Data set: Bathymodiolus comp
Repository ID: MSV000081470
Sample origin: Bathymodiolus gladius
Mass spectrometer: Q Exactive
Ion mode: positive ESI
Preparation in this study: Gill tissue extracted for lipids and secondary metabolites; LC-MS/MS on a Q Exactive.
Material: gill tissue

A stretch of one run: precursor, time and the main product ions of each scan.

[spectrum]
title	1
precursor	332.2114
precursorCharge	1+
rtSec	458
332.213:584
304.865:167
303.867:56
286.854:48
271.273:100
270.270:1000
269.267:274
268.263:104
260.875:136
259.878:37
176.989:51
98.985:447
67.051:31

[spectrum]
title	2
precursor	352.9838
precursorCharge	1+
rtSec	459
352.984:302
291.248:302
276.976:120
276.870:250
275.981:43
274.980:288
202.065:38
201.057:400
198.972:44
196.974:42
139.015:216
128.040:67
127.033:1000
117.091:42
114.025:44
102.063:100
101.060:338
59.050:119

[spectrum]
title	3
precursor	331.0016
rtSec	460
302.867:37
270.270:99
269.267:1000
268.263:153
258.877:35
98.985:266

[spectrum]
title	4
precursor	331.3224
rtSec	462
302.867:77
270.270:222
269.267:1000
268.264:160
258.877:76
176.989:37
98.985:427

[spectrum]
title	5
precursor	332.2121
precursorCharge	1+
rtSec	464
332.213:616
304.865:174
303.867:69
286.854:50
271.273:95
270.270:1000
269.267:309
268.263:129
260.875:161
259.878:41
176.989:59
98.985:500

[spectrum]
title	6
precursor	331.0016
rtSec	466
302.867:38
270.270:97
269.267:1000
268.264:150
258.877:34
98.985:260

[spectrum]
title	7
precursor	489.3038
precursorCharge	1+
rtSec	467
489.304:1000
373.137:10
362.781:20
264.040:113
233.738:11
216.118:10
184.074:16
123.885:10

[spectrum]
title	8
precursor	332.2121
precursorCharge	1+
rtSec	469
332.213:591
304.865:168
303.868:64
286.853:51
271.273:93
270.270:1000
269.267:277
268.263:127
260.875:139
259.878:44
176.989:38
98.985:411

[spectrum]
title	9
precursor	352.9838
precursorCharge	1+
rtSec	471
352.984:317
311.906:41
291.249:287
276.977:146
276.870:190
274.980:297
214.869:42
201.056:378
198.971:51
139.015:207
127.033:1000
102.064:59
101.060:281
74.097:41
66.998:121
66.994:120
59.050:118
57.071:52

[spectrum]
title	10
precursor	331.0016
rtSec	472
302.867:42
270.270:103
269.267:1000
268.263:141
98.985:223

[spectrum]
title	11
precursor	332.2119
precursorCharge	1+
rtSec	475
332.212:588
304.865:151
303.868:49
286.854:45
271.272:122
270.270:1000
269.267:284
268.263:117
260.875:135
259.878:35
176.989:36
98.985:436

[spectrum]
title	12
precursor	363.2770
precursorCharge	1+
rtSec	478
336.804:105
303.228:71
302.225:770
297.064:203
272.874:31
267.252:74
266.248:1000
253.076:32

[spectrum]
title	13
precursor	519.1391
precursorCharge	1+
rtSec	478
359.030:104
344.977:201
300.063:108
299.062:1000
281.052:101
239.094:101
225.043:59
167.056:449
149.045:110
91.058:324
73.047:57

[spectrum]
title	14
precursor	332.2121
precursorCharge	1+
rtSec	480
332.213:584
304.865:162
303.867:53
286.854:48
271.273:102
270.270:1000
269.267:291
268.263:116
260.875:142
259.877:46
176.989:46
98.985:467

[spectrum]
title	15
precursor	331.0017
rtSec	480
302.867:33
270.270:101
269.267:1000
268.263:147
258.877:31
98.985:249

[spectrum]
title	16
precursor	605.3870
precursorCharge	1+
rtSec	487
605.388:1000
393.349:19
366.034:19
234.936:18
115.148:22
92.127:17
57.995:17

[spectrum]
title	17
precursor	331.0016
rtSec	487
302.867:42
270.270:116
269.267:1000
268.264:146
258.878:33
98.985:237

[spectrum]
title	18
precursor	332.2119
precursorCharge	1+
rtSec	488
332.213:526
304.865:164
303.868:55
286.854:54
271.272:90
270.270:1000
269.267:259
268.263:117
260.875:154
259.877:40
176.989:36
98.985:422

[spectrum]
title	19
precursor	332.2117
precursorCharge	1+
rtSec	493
332.213:580
304.865:148
303.866:49
286.854:43
271.273:92
270.270:1000
269.267:293
268.264:116
260.875:141
259.877:38
176.989:34
98.985:410
74.061:91

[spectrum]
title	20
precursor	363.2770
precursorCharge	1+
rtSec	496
336.804:37
303.227:74
302.224:833
297.064:171
279.054:35
272.873:32
267.252:61
266.248:1000
66.958:140
66.954:32

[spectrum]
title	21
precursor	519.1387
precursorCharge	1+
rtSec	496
447.290:35
359.029:102
344.977:317
300.062:106
299.061:1000
281.051:119
239.095:114
225.042:38
167.055:443
149.045:114
91.058:328
73.047:48

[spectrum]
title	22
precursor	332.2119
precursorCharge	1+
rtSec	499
332.213:537
304.865:152
303.867:42
286.854:44
271.273:99
270.270:1000
269.267:264
268.264:107
260.875:128
259.879:32
176.989:43
98.985:366
74.061:53

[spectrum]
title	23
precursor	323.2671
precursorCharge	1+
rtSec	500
313.901:48
300.868:97
298.872:92
295.836:101
294.836:810
269.892:96
263.218:91
262.214:1000
256.879:159
251.901:87
246.909:160
233.880:57
232.835:189
228.900:124
125.970:43
112.051:97
67.051:200
59.050:324

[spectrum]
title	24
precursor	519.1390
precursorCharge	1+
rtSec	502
415.037:30
359.030:56
344.975:269
300.063:140
299.062:1000
281.051:112
239.096:138
225.043:43
167.055:412
149.045:116
91.058:346
73.047:53

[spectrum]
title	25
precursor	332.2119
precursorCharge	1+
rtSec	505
332.213:565
304.865:141
303.867:56
286.854:50
271.273:109
270.270:1000
269.267:287
268.263:120
260.875:133
259.878:41
176.989:35
98.985:395

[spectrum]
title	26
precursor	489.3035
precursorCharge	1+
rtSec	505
489.303:1000
362.780:13
357.790:10
264.040:50
158.980:9
91.058:9

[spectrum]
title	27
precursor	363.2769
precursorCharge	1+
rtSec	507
336.804:39
302.256:33
302.224:800
297.065:192
279.054:42
267.252:40
266.248:1000
66.977:116

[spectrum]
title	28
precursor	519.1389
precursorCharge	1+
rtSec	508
359.031:60
344.977:258
326.966:31
300.063:100
299.062:1000
281.051:109
239.095:109
225.044:45
167.056:476
149.045:160
91.058:286
73.047:55

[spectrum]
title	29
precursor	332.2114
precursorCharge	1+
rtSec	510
332.213:523
304.865:156
303.867:46
286.853:41
271.273:101
270.270:1000
269.267:281
268.264:102
260.875:127
259.878:42
176.989:34
98.985:384

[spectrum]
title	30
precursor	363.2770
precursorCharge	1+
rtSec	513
336.802:91
303.229:38
302.224:883
297.064:197
279.053:35
272.874:73
267.251:43
266.248:1000
253.075:37

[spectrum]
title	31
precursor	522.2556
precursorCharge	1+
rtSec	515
458.311:31
440.298:182
300.062:31
296.259:41
279.252:54
278.248:1000
260.237:172

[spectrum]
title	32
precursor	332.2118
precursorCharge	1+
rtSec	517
332.212:533
304.865:161
303.867:55
286.854:42
271.273:96
270.270:1000
269.267:272
268.263:113
260.875:133
259.877:41
176.989:40
98.985:362

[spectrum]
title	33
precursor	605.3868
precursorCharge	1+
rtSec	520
605.388:1000
598.527:17
195.266:17
147.622:17
116.575:17
96.649:24
67.821:16
66.683:209

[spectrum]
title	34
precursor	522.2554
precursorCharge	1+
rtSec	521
440.301:199
296.258:48
279.251:71
278.248:1000
260.237:166

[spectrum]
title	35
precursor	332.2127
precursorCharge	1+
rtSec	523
332.214:537
304.866:157
303.868:39
286.855:42
271.274:87
270.271:1000
269.268:287
268.264:126
260.876:118
259.879:35
176.990:32
98.985:381

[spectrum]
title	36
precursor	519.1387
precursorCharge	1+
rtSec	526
359.029:133
344.976:276
300.064:71
299.061:1000
281.051:113
265.926:33
239.095:141
225.043:34
224.813:35
223.063:55
211.093:32
209.264:32
167.055:388
149.045:154
91.058:337
73.047:75

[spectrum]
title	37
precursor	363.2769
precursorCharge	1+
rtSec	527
336.804:88
303.229:38
302.225:863
297.065:243
267.252:76
266.248:1000
98.985:30

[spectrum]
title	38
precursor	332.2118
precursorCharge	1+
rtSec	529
332.212:523
304.865:164
303.867:56
286.854:46
271.273:91
270.270:1000
269.267:298
268.263:112
260.875:124
259.878:40
176.989:37
98.985:379

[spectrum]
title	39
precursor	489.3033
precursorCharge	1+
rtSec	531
489.303:1000
406.810:11
362.783:20
360.061:12
264.040:58
243.797:12
240.835:10
208.803:10
194.106:10
136.962:11
66.078:10

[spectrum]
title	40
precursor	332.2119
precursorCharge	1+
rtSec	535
332.213:520
304.865:139
303.867:45
286.855:39
271.273:101
270.270:1000
269.267:279
268.263:113
260.875:112
259.877:33
176.989:41
98.985:365

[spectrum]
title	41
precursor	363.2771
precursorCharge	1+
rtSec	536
336.804:46
303.229:46
302.224:870
297.064:213
266.248:1000

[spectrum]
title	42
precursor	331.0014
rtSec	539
302.867:36
270.270:101
269.267:1000
268.263:142
98.985:197

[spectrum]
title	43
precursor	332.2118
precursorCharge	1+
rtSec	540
332.212:506
304.864:142
303.867:48
286.854:37
271.273:107
270.270:1000
269.267:265
268.263:106
260.874:130
259.878:35
176.990:33
98.985:365

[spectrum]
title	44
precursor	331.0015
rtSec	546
302.867:36
270.270:110
269.267:1000
268.263:141
98.985:192

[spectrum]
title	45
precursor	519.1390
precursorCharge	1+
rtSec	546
447.289:32
429.285:31
415.036:43
359.029:120
344.976:261
300.063:104
299.061:1000
281.051:111
239.096:77
225.043:37
223.064:31
167.056:453
149.045:165
91.058:267
73.048:51
66.999:171

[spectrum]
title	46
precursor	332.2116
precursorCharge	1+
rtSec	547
332.212:502
304.865:123
303.867:52
286.853:46
271.273:94
270.270:1000
269.267:301
268.264:115
260.875:140
259.877:45
98.985:347

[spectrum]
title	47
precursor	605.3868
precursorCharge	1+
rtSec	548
605.388:1000
362.254:16
118.955:12
97.036:14

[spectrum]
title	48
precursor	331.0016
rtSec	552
302.867:40
270.270:104
269.267:1000
268.263:143
98.985:173

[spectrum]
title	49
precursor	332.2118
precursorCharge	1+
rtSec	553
332.213:486
304.865:133
303.867:42
286.854:36
271.273:84
270.270:1000
269.267:271
268.264:119
260.875:117
259.877:40
98.985:353

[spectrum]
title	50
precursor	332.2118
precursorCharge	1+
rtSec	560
332.213:456
304.865:137
303.867:44
271.272:96
270.270:1000
269.267:274
268.263:119
260.875:124
259.878:41
98.985:324

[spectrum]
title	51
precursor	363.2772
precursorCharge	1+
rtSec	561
336.802:79
303.229:64
302.225:1000
297.065:209
279.054:68
267.251:34
266.248:977
253.075:38

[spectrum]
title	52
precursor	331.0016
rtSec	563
302.867:34
270.270:107
269.267:1000
268.263:145
258.877:32
98.985:173

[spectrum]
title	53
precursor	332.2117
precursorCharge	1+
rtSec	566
332.212:476
304.865:139
303.867:42
286.853:33
271.272:93
270.270:1000
269.267:285
268.263:99
260.875:119
259.878:35
176.989:34
98.985:351

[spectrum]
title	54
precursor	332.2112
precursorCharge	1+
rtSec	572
332.213:463
304.865:134
303.867:51
286.853:40
271.273:90
270.270:1000
269.267:298
268.263:112
260.875:114
259.878:34
98.985:333

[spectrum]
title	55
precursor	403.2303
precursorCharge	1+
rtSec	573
403.229:1000
360.137:20
359.137:108
345.185:13
343.207:12
331.209:25
313.198:45
287.146:18
255.154:12
254.883:13
252.880:17
235.134:11
229.105:12
181.085:13
168.076:15
69.070:9
57.071:11
53.004:9

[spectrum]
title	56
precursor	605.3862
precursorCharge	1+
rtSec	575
605.388:1000
550.761:15
464.262:14
434.960:17
421.373:14
399.292:15
248.947:17
208.966:15
110.860:15

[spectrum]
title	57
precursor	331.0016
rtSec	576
302.867:37
270.270:108
269.267:1000
268.263:146
98.985:155

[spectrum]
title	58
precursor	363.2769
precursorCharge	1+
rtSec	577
363.281:62
336.804:91
303.229:87
302.224:988
297.064:202
279.056:69
271.086:31
267.252:86
266.248:1000

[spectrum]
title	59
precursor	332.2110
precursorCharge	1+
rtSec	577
332.212:493
304.864:144
303.866:51
286.854:34
271.273:99
270.270:1000
269.267:279
268.263:117
260.875:122
259.878:41
98.985:317

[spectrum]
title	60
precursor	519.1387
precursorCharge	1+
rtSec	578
501.200:42
491.228:31
429.285:31
415.035:39
359.028:129
344.977:294
329.126:33
300.063:113
299.061:1000
281.051:112
239.095:54
167.055:467
149.045:128
91.058:238
73.048:51
